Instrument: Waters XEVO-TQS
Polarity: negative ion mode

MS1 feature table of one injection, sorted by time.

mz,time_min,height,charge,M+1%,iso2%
249.164,16.71,1.8e6,-,-,-
159.088,16.71,1.7e6,-,-,-
249.228,16.71,1.7e6,-,-,-
125.860,16.71,1.3e6,-,-,-
156.783,16.75,2.0e6,-,-,-
171.188,16.75,1.5e6,-,-,-
269.202,16.75,1.4e6,-,-,-
123.811,16.75,1.3e6,-,-,-
241.930,16.79,3.3e6,-,-,-
156.847,16.79,1.7e6,-,-,-
338.853,16.79,1.6e6,-,-,-
256.718,16.79,1.4e6,-,-,-
125.732,16.79,1.4e6,-,-,-
224.965,16.84,1.9e6,-,-,-
161.008,16.84,1.1e6,-,-,-
267.666,16.88,2.1e6,-,-,-
283.734,16.88,1.4e6,-,-,-
214.722,16.88,1.4e6,-,-,-
123.683,16.88,1.3e6,-,-,-
218.947,16.88,1.1e6,-,-,-
256.142,16.88,1.0e6,-,-,-
249.036,16.93,2.5e6,-,-,-
269.074,16.93,1.7e6,-,-,-
310.941,16.93,1.6e6,-,-,-
194.619,16.93,1.5e6,-,-,-
284.502,16.93,1.3e6,-,-,-
256.206,16.97,1.8e6,-,-,-
198.077,16.97,1.7e6,-,-,-
284.118,17.01,1.7e6,-,-,-
425.272,17.01,1.6e6,-,-,-
283.990,17.01,1.5e6,-,-,-
195.132,17.01,1.5e6,-,-,-
199.229,17.06,1.6e6,-,-,-
169.267,17.06,1.5e6,-,-,-
197.885,17.06,1.4e6,-,-,-
309.661,17.06,1.3e6,-,-,-
197.756,17.06,1.3e6,-,-,-
309.725,17.06,1.3e6,-,-,-
198.205,17.10,2.6e6,-,-,-
170.676,17.10,2.6e6,-,-,-
255.822,17.23,2.1e6,-,-,-
264.721,17.23,2.1e6,-,-,-
158.832,17.23,1.4e6,-,-,-
238.793,17.28,1.9e6,-,-,-
255.886,17.32,3.0e6,-,-,-
255.694,17.32,2.8e6,-,-,-
248.588,17.32,2.2e6,-,-,-
256.334,17.32,1.9e6,-,-,-
283.798,17.32,1.9e6,-,-,-
58.506,17.36,3.5e6,-,-,-
254.606,17.36,2.6e6,-,-,-
398.323,17.36,1.9e6,-,-,-
268.050,17.41,2.1e6,-,-,-
256.462,17.41,2.0e6,-,-,-
204.927,17.45,4.9e6,-,-,-
168.563,17.45,3.1e6,-,-,-
204.863,17.50,4.7e6,-,-,-
327.202,17.50,3.4e6,-,-,-
256.078,17.54,4.3e6,-,-,-
163.121,17.54,4.3e6,-,-,-
204.671,17.54,4.0e6,-,-,-
326.754,17.54,3.9e6,-,-,-
292.953,17.54,3.6e6,-,-,-
326.241,17.54,3.2e6,-,-,-
238.601,17.54,3.1e6,-,-,-
244.747,17.54,3.0e6,-,-,-
267.986,17.54,2.7e6,-,-,-
205.119,17.58,5.1e6,-,-,-
229.126,17.58,4.8e6,-,-,-
248.844,17.58,4.7e6,-,-,-
114.656,17.58,3.9e6,-,-,-
327.074,17.58,3.4e6,-,-,-
137.768,17.58,3.2e6,-,-,-
293.145,17.58,3.0e6,-,-,-
115.168,17.63,5.1e6,-,-,-
114.848,17.63,5.1e6,-,-,-
204.735,17.63,5.1e6,-,-,-
221.444,17.63,4.7e6,-,-,-
249.164,17.63,4.3e6,-,-,-
114.720,17.63,4.3e6,-,-,-
204.799,17.67,5.0e6,-,-,-
138.152,17.67,4.9e6,-,-,-
137.704,17.67,4.2e6,-,-,-
229.062,17.67,4.0e6,-,-,-
223.044,17.67,3.7e6,-,-,-
171.316,17.67,3.4e6,-,-,-
224.133,17.67,2.9e6,-,-,-
325.665,17.67,2.8e6,-,-,-
114.912,17.72,4.9e6,-,-,-
241.610,17.72,4.9e6,-,-,-
194.940,17.72,4.4e6,-,-,-
225.093,17.72,4.2e6,-,-,-
327.010,17.72,4.0e6,-,-,-
205.183,17.72,4.0e6,-,-,-
198.589,17.72,2.9e6,-,-,-
114.784,17.76,5.0e6,-,-,-
239.241,17.76,4.7e6,-,-,-
197.692,17.76,4.7e6,-,-,-
197.564,17.76,4.0e6,-,-,-
306.652,17.76,3.9e6,-,-,-
78.034,17.76,3.3e6,-,-,-
294.937,17.80,4.8e6,-,-,-
228.870,17.80,4.4e6,-,-,-
244.875,17.80,4.1e6,-,-,-
158.960,17.80,3.1e6,-,-,-
311.646,17.85,4.9e6,-,-,-
61.515,17.85,4.8e6,-,-,-
326.690,17.85,4.7e6,-,-,-
248.780,17.85,3.7e6,-,-,-
156.591,17.85,3.5e6,-,-,-
242.442,17.85,3.3e6,-,-,-
205.055,17.89,5.2e6,-,-,-
156.655,17.89,5.2e6,-,-,-
238.729,17.89,5.0e6,-,-,-
296.922,17.89,4.8e6,-,-,-
326.818,17.89,4.2e6,-,-,-
312.094,17.89,4.1e6,-,-,-
350.888,17.89,4.1e6,-,-,-
267.922,17.89,3.8e6,-,-,-
228.998,17.89,3.6e6,-,-,-
116.448,17.89,3.6e6,-,-,-
268.754,17.89,3.2e6,-,-,-
278.933,17.94,5.0e6,-,-,-
220.484,17.94,4.8e6,-,-,-
264.785,17.94,4.7e6,-,-,-
239.305,17.94,4.5e6,-,-,-
224.965,17.98,5.2e6,-,-,-
225.157,17.98,5.1e6,-,-,-
241.674,17.98,5.1e6,-,-,-
204.991,17.98,4.9e6,-,-,-
326.305,17.98,4.9e6,-,-,-
242.378,17.98,4.7e6,-,-,-
225.285,17.98,4.2e6,-,-,-
326.946,17.98,4.0e6,-,-,-
227.270,17.98,3.9e6,-,-,-
224.837,17.98,3.8e6,-,-,-
312.286,17.98,3.7e6,-,-,-
173.877,17.98,3.6e6,-,-,-
173.428,17.98,3.6e6,-,-,-
311.902,17.98,3.4e6,-,-,-
114.656,17.98,3.1e6,-,-,-
87.125,18.02,5.1e6,-,-,-
311.966,18.02,5.0e6,-,-,-
87.253,18.02,4.9e6,-,-,-
135.463,18.02,4.8e6,-,-,-
306.780,18.02,4.7e6,-,-,-
227.206,18.02,4.7e6,-,-,-
227.142,18.02,4.6e6,-,-,-
268.178,18.02,3.7e6,-,-,-
198.333,18.02,3.6e6,-,-,-
197.756,18.07,5.1e6,-,-,-
241.482,18.07,5.1e6,-,-,-
238.665,18.07,4.5e6,-,-,-
297.242,18.07,4.0e6,-,-,-
322.977,18.07,3.9e6,-,-,-
249.036,18.07,3.8e6,-,-,-
86.805,18.11,5.2e6,-,-,-
248.972,18.11,5.0e6,-,-,-
306.908,18.11,4.5e6,-,-,-
256.206,18.11,4.3e6,-,-,-
311.774,18.11,3.8e6,-,-,-
221.956,18.11,3.5e6,-,-,-
294.809,18.15,5.1e6,-,-,-
137.896,18.15,4.9e6,-,-,-
294.681,18.15,4.2e6,-,-,-
278.741,18.15,4.2e6,-,-,-
344.870,18.15,4.0e6,-,-,-
174.965,18.15,3.6e6,-,-,-
178.486,18.20,5.2e6,-,-,-
197.628,18.20,5.0e6,-,-,-
248.908,18.20,4.7e6,-,-,-
225.029,18.20,4.5e6,-,-,-
325.857,18.20,4.5e6,-,-,-
268.882,18.20,4.2e6,-,-,-
268.050,18.20,4.2e6,-,-,-
327.074,18.20,4.2e6,-,-,-
117.281,18.20,4.0e6,-,-,-
309.533,18.24,4.7e6,-,-,-
197.500,18.24,4.6e6,-,-,-
195.068,18.24,4.5e6,-,-,-
249.100,18.24,3.8e6,-,-,-
194.748,18.24,3.6e6,-,-,-
284.182,18.29,5.2e6,-,-,-
293.273,18.29,5.1e6,-,-,-
293.209,18.29,4.4e6,-,-,-
326.113,18.29,4.3e6,-,-,-
198.589,18.29,4.0e6,-,-,-
307.036,18.29,3.9e6,-,-,-
307.293,18.29,3.6e6,-,-,-
171.188,18.33,5.2e6,-,-,-
326.049,18.33,4.5e6,-,-,-
296.794,18.33,4.5e6,-,-,-
267.986,18.33,4.3e6,-,-,-
227.014,18.33,4.0e6,-,-,-
258.959,18.33,4.0e6,-,-,-
306.972,18.33,4.0e6,-,-,-
257.807,18.33,3.9e6,-,-,-
140.905,18.33,3.4e6,-,-,-
241.738,18.37,4.7e6,-,-,-
137.768,18.37,4.6e6,-,-,-
295.193,18.37,4.4e6,-,-,-
326.433,18.37,4.1e6,-,-,-
307.100,18.37,4.0e6,-,-,-
366.891,18.42,4.9e6,-,-,-
366.955,18.42,4.3e6,-,-,-
197.564,18.42,4.1e6,-,-,-
297.306,18.46,5.2e6,-,-,-
198.205,18.46,5.2e6,-,-,-
170.740,18.46,4.7e6,-,-,-
198.269,18.46,4.5e6,-,-,-
194.940,18.46,4.5e6,-,-,-
135.463,18.46,4.2e6,-,-,-
267.922,18.51,4.5e6,-,-,-
350.952,18.51,4.0e6,-,-,-
323.041,18.51,3.9e6,-,-,-
227.078,18.55,5.3e6,-,-,-
326.177,18.55,4.5e6,-,-,-
295.065,18.55,4.4e6,-,-,-
367.147,18.55,4.0e6,-,-,-
256.270,18.59,5.1e6,-,-,-
282.646,18.59,5.1e6,-,-,-
325.665,18.59,4.9e6,-,-,-
295.001,18.64,5.3e6,-,-,-
306.972,18.64,4.7e6,-,-,-
194.876,18.64,4.4e6,-,-,-
311.710,18.64,4.3e6,-,-,-
311.902,18.64,4.2e6,-,-,-
265.361,18.64,4.0e6,-,-,-
174.901,18.64,4.0e6,-,-,-
114.976,18.68,5.1e6,-,-,-
258.063,18.68,4.0e6,-,-,-
325.793,18.68,3.6e6,-,-,-
115.232,18.68,3.6e6,-,-,-
284.310,18.73,4.8e6,-,-,-
171.316,18.73,4.4e6,-,-,-
284.246,18.73,3.9e6,-,-,-
86.677,18.73,3.9e6,-,-,-
325.985,18.73,3.7e6,-,-,-
170.804,18.77,5.1e6,-,-,-
87.253,18.77,5.0e6,-,-,-
345.190,18.77,4.2e6,-,-,-
345.126,18.77,3.7e6,-,-,-
351.080,18.77,3.5e6,-,-,-
312.094,18.81,5.0e6,-,-,-
264.721,18.81,4.7e6,-,-,-
257.871,18.81,4.6e6,-,-,-
420.919,18.81,4.5e6,-,-,-
312.350,18.81,4.5e6,-,-,-
258.703,18.81,4.2e6,-,-,-
312.030,18.81,4.1e6,-,-,-
249.164,18.81,3.9e6,-,-,-
268.178,18.81,3.7e6,-,-,-
338.533,18.81,3.5e6,-,-,-
367.019,18.86,4.8e6,-,-,-
177.078,18.86,4.6e6,-,-,-
309.021,18.86,3.4e6,-,-,-
280.725,18.90,5.2e6,-,-,-
264.657,18.90,5.0e6,-,-,-
254.542,18.90,4.9e6,-,-,-
257.423,18.90,4.9e6,-,-,-
268.818,18.90,4.8e6,-,-,-
283.990,18.90,4.7e6,-,-,-
140.905,18.90,4.1e6,-,-,-
344.870,18.90,4.0e6,-,-,-
367.211,18.90,3.4e6,-,-,-
279.061,18.95,4.8e6,-,-,-
307.228,18.95,3.7e6,-,-,-
234.760,18.95,3.4e6,-,-,-
268.882,18.99,5.0e6,-,-,-
238.857,18.99,4.9e6,-,-,-
344.934,18.99,4.4e6,-,-,-
278.805,18.99,4.4e6,-,-,-
283.798,18.99,4.1e6,-,-,-
257.743,18.99,4.1e6,-,-,-
257.999,19.03,4.8e6,-,-,-
233.352,19.03,4.6e6,-,-,-
268.754,19.03,4.2e6,-,-,-
269.138,19.08,5.1e6,-,-,-
295.129,19.08,4.7e6,-,-,-
278.997,19.08,4.2e6,-,-,-
284.374,19.08,3.5e6,-,-,-
185.144,19.12,4.9e6,-,-,-
337.252,19.12,4.9e6,-,-,-
306.908,19.12,4.1e6,-,-,-
137.768,19.12,4.1e6,-,-,-
176.950,19.12,4.0e6,-,-,-
326.049,19.12,4.0e6,-,-,-
314.718,19.25,5.2e6,-,-,-
326.113,19.25,5.0e6,-,-,-
314.910,19.25,4.2e6,-,-,-
170.740,19.30,5.1e6,-,-,-
312.222,19.30,4.9e6,-,-,-
295.001,19.30,4.3e6,-,-,-
279.189,19.30,3.8e6,-,-,-
185.272,19.30,3.3e6,-,-,-
87.061,19.34,4.1e6,-,-,-
225.157,19.38,5.2e6,-,-,-
269.330,19.38,4.8e6,-,-,-
227.206,19.38,4.7e6,-,-,-
234.952,19.38,4.1e6,-,-,-
87.189,19.38,4.0e6,-,-,-
293.337,19.38,3.9e6,-,-,-
340.005,19.38,3.1e6,-,-,-
254.542,19.43,5.1e6,-,-,-
115.168,19.43,5.0e6,-,-,-
367.083,19.43,4.9e6,-,-,-
282.646,19.43,4.7e6,-,-,-
297.306,19.43,4.6e6,-,-,-
241.738,19.43,4.5e6,-,-,-
325.921,19.43,4.4e6,-,-,-
136.296,19.43,4.1e6,-,-,-
197.885,19.43,4.0e6,-,-,-
239.305,19.43,4.0e6,-,-,-
404.980,19.43,3.7e6,-,-,-
227.078,19.47,4.9e6,-,-,-
337.316,19.47,4.5e6,-,-,-
170.676,19.47,4.2e6,-,-,-
284.054,19.47,4.1e6,-,-,-
194.812,19.47,3.9e6,-,-,-
326.241,19.47,3.6e6,-,-,-
336.676,19.52,4.9e6,-,-,-
115.040,19.52,4.5e6,-,-,-
350.760,19.52,4.1e6,-,-,-
404.852,19.52,4.0e6,-,-,-
284.182,19.52,3.8e6,-,-,-
268.690,19.52,3.6e6,-,-,-
311.966,19.56,5.1e6,-,-,-
257.679,19.56,4.4e6,-,-,-
86.997,19.56,4.1e6,-,-,-
184.952,19.56,4.0e6,-,-,-
309.533,19.60,4.8e6,-,-,-
283.990,19.60,4.2e6,-,-,-
294.681,19.60,4.1e6,-,-,-
198.141,19.60,3.7e6,-,-,-
297.370,19.65,4.8e6,-,-,-
366.763,19.65,4.5e6,-,-,-
259.023,19.65,4.5e6,-,-,-
234.760,19.65,4.4e6,-,-,-
353.064,19.65,4.2e6,-,-,-
325.985,19.65,3.9e6,-,-,-
294.809,19.69,4.8e6,-,-,-
238.793,19.69,4.4e6,-,-,-
197.949,19.69,4.0e6,-,-,-
235.016,19.69,4.0e6,-,-,-
137.832,19.69,3.7e6,-,-,-
337.124,19.74,5.2e6,-,-,-
404.724,19.74,4.3e6,-,-,-
325.729,19.74,4.1e6,-,-,-
351.080,19.74,4.0e6,-,-,-
233.352,19.74,3.9e6,-,-,-
283.670,19.78,5.2e6,-,-,-
258.895,19.78,4.5e6,-,-,-
315.103,19.78,3.9e6,-,-,-
267.794,19.78,3.8e6,-,-,-
227.270,19.82,4.9e6,-,-,-
254.478,19.82,4.1e6,-,-,-
138.024,19.82,4.0e6,-,-,-
196.412,19.82,3.6e6,-,-,-
143.146,19.87,4.7e6,-,-,-
326.433,19.87,3.8e6,-,-,-
314.526,19.87,3.5e6,-,-,-
292.505,19.91,5.2e6,-,-,-
278.997,19.91,5.1e6,-,-,-
279.189,19.91,4.9e6,-,-,-
367.019,19.91,4.2e6,-,-,-
239.241,19.91,4.1e6,-,-,-
353.000,19.91,4.1e6,-,-,-
345.062,19.91,4.0e6,-,-,-
366.955,19.91,4.0e6,-,-,-
284.246,19.91,3.9e6,-,-,-
325.665,19.91,3.6e6,-,-,-
344.806,19.96,4.3e6,-,-,-
258.127,19.96,4.2e6,-,-,-
168.563,19.96,4.1e6,-,-,-
257.615,19.96,4.0e6,-,-,-
86.933,19.96,3.6e6,-,-,-
314.462,19.96,3.5e6,-,-,-
239.177,20.00,4.7e6,-,-,-
292.569,20.04,5.3e6,-,-,-
268.050,20.04,4.8e6,-,-,-
265.361,20.04,4.6e6,-,-,-
143.018,20.04,4.2e6,-,-,-
268.754,20.04,3.9e6,-,-,-
278.805,20.09,5.2e6,-,-,-
269.202,20.09,4.8e6,-,-,-
114.848,20.09,4.6e6,-,-,-
241.546,20.09,4.5e6,-,-,-
225.029,20.09,4.1e6,-,-,-
339.621,20.09,4.0e6,-,-,-
115.168,20.09,3.6e6,-,-,-
281.430,20.09,3.6e6,-,-,-
312.030,20.13,4.8e6,-,-,-
257.935,20.13,4.7e6,-,-,-
283.926,20.13,4.5e6,-,-,-
279.061,20.13,4.5e6,-,-,-
309.021,20.13,4.3e6,-,-,-
238.921,20.13,4.0e6,-,-,-
293.337,20.13,3.6e6,-,-,-
157.359,20.17,5.2e6,-,-,-
280.661,20.17,4.6e6,-,-,-
